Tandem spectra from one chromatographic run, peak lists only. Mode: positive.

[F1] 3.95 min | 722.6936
++++ (above 70% of base peak) | 576.2372
+++ (30-70%) | 577.2032
++ (10-30%) | 414.9146, 398.1727, 413.0531, 500.3057, 414.2046, 686.8979, 575.3032, 374.0846
+ (below 10%) | 649.1884, 544.8390, 442.8064, 371.7730, 455.8863, 577.6509, 379.1151, 415.8654, 453.8029, 415.0450, 577.3757, 415.2384, 703.9283, 705.1110, 578.2733, 383.0515, 513.8354, 236.0841, 621.0853, 369.9000, 241.9275, 667.0894, 411.8640, 483.9577, 704.3967, 528.8962

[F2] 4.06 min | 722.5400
++++ (above 70% of base peak) | 704.4060
+++ (30-70%) | 705.4149
++ (10-30%) | 576.2229
+ (below 10%) | 412.1501, 558.2888, 706.3211, 414.1606, 720.3344, 577.4004, 307.8969, 577.2363, 515.8967, 580.9308, 415.1157, 578.2726, 576.7412, 660.1699, 449.8661, 687.0798, 406.0217, 459.0966, 704.9582, 595.9591, 396.8342, 310.8344, 677.3340, 455.9321, 277.2088, 679.9922, 252.9278, 440.0212, 688.1155, 559.2137, 575.2451, 605.0840, 565.8959

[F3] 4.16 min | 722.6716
++++ (above 70% of base peak) | 704.4005
+++ (30-70%) | 705.3789
++ (10-30%) | 706.4245
+ (below 10%) | 704.5840, 576.2673, 414.1288, 558.3035, 559.3328, 577.2872, 707.4774, 585.0819, 371.9593

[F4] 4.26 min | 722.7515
++++ (above 70% of base peak) | 704.4222
+++ (30-70%) | 705.3443
++ (10-30%) | 706.3096
+ (below 10%) | 371.9015, 414.2130, 705.6188, 258.8352, 703.2073, 442.7406, 558.1809, 577.3373, 575.3726, 418.8969, 704.6362, 541.1782, 576.3580, 585.8699, 574.0636, 329.0847, 413.1466, 494.8968, 706.5208, 543.0018, 418.0532, 706.7781, 398.0546, 588.2089, 559.2297, 404.8032, 651.0214, 585.0297, 707.4272, 685.0851

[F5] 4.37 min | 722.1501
++++ (above 70% of base peak) | 720.3818
+++ (30-70%) | 704.4385
++ (10-30%) | 575.1395, 720.6189, 412.1534
+ (below 10%) | 574.3164, 394.9611, 575.2870, 574.6802, 576.3768, 590.9595, 690.2409, 703.0842, 413.0144, 538.1784, 577.1561, 359.8971, 649.0366, 705.5086, 705.2788, 252.9923, 658.9552, 610.0232, 414.0207, 585.9907, 318.9904, 382.2092, 376.1158, 706.2730, 703.5892, 584.0868, 703.3565, 688.9903, 662.0843, 382.8972, 692.3027

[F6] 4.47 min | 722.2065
++++ (above 70% of base peak) | 704.3842
+++ (30-70%) | 705.3600
++ (10-30%) | 720.3647, 370.9847, 371.9919, 706.3304, 576.2676
+ (below 10%) | 704.6713, 373.0101, 574.3174, 577.3107, 414.1679, 575.1870, 412.1145, 576.5417, 413.2147, 415.1425, 706.4781, 558.3087

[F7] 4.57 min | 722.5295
++++ (above 70% of base peak) | 576.2646, 704.3361
+++ (30-70%) | 705.3354, 577.2317
++ (10-30%) | 414.0921, 578.3147, 576.4159, 704.9529
+ (below 10%) | 703.4254, 564.4596, 706.4189, 720.5946, 416.3355, 398.2583, 414.9680, 415.1823, 544.1788, 621.0223, 559.1490, 397.1467, 575.3372, 413.1150, 674.8656, 658.0474, 523.9596, 582.0859, 576.5886, 690.3353, 705.5428, 667.0526, 673.9913, 571.0532, 412.0220, 516.8976, 664.1777, 558.1483

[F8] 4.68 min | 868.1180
++++ (above 70% of base peak) | 850.4677, 378.1386
+++ (30-70%) | 722.3325, 706.3971, 851.4943, 723.3434
++ (10-30%) | 724.3384, 866.4926, 707.4473, 414.1213, 848.3403, 379.1010, 396.0525, 415.1245
+ (below 10%) | 708.2360, 587.0386, 674.1551, 708.4434, 638.8657, 558.1838, 722.5640, 412.0099, 397.0907, 852.3532, 474.9904, 818.8977, 823.4280, 457.9593, 740.3345, 801.0751, 720.4291, 488.8345, 455.8968, 790.9906, 724.5835, 577.3038

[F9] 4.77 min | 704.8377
++++ (above 70% of base peak) | 558.2206
+++ (30-70%) | 559.2252, 396.0734
++ (10-30%) | 560.1802
+ (below 10%) | 378.1356, 397.1702, 396.3860, 559.4614, 365.1075, 560.3589, 336.9284, 561.2117, 379.0064, 686.0057, 325.9281, 459.6784, 398.1415, 558.6891, 673.2406, 514.8974, 609.0528, 667.0251, 435.8350, 348.0530, 524.8031, 662.0846, 655.0511, 678.4906, 467.3036, 630.2719, 194.8347, 658.1182, 352.0219, 586.0844

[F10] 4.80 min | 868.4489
++++ (above 70% of base peak) | 724.3573, 866.4800, 722.3348, 850.4833, 868.4361
+++ (30-70%) | 723.3066, 851.4661
++ (10-30%) | 706.5005, 412.1279, 725.4066, 398.0464, 723.4680, 852.4971, 722.0635, 831.3124, 350.2091, 720.3808
+ (below 10%) | 511.0220, 722.6168, 756.9910, 474.8872, 819.0840, 848.9294, 724.8011, 576.2496, 416.1307, 474.0194, 707.2960, 397.0655, 344.1187, 529.7292, 687.7152, 414.1690, 823.1153, 821.3489, 685.2421

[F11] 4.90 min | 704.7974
++++ (above 70% of base peak) | 558.2360
+++ (30-70%) | 688.3306, 396.0632
++ (10-30%) | 689.3304, 559.1906, 560.2854
+ (below 10%) | 398.1259, 380.1403, 379.2647, 365.1412, 363.9532, 378.1134, 542.2729, 559.3304, 543.1897, 364.2309, 685.1715, 381.1108, 397.1452, 410.1167, 379.0228, 380.3549, 362.1409, 371.2408, 636.4605, 690.2885, 561.1901, 526.1478, 399.1048, 623.9286, 251.1150, 660.2005, 660.4050, 382.1186, 661.1695, 381.9280

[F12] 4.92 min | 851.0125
++++ (above 70% of base peak) | 706.3715
+++ (30-70%) | 704.4211, 707.3888
++ (10-30%) | 705.4026, 398.1415
+ (below 10%) | 396.1779, 706.6082, 364.1505, 380.1550, 560.2518, 832.2292, 395.1776, 832.6411, 797.2418, 379.1934, 730.2408, 378.1239, 365.1332, 836.4708, 707.8000, 399.2260, 672.3427, 379.0125, 435.9252, 473.8970, 831.1497, 397.1790, 834.4539, 848.4487, 805.2039, 561.3708, 819.1492, 792.6469, 323.9907, 820.5854, 631.9368

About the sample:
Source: Fungi
Instrument: amaZon X
Preparation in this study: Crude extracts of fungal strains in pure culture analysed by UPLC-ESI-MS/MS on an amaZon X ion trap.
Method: UPLC-ESI-MS/MS, amaZon X
Setting: root endosphere isolate
Material: crude extract of pure fungal culture
Data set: Metabolomics-based chemotaxonomy of root endophytic fungi - UPLC-ESI-MS/MS dataset
Keywords: Endophytes, Fungi
Accession: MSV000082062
